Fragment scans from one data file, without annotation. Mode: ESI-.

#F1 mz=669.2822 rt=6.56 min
strong (>30%): 489.219
medium (5-30%): 202.079 377.093

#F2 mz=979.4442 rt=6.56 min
strong (>30%): 979.444

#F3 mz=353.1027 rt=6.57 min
strong (>30%): 353.103

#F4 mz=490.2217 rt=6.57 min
strong (>30%): 489.218 490.222

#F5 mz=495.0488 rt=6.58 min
strong (>30%): 282.995 431.032

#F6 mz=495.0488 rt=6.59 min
strong (>30%): 495.049

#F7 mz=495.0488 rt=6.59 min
strong (>30%): 282.995 357.013 431.032 449.043
medium (5-30%): 202.079

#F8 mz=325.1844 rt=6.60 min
strong (>30%): 183.012 325.185

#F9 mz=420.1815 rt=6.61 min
strong (>30%): 420.182

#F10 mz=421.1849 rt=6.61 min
strong (>30%): 421.186
medium (5-30%): 352.115 378.180
weak (<5%): 363.157

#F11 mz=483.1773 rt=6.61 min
strong (>30%): 483.177

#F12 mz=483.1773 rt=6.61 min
strong (>30%): 420.182
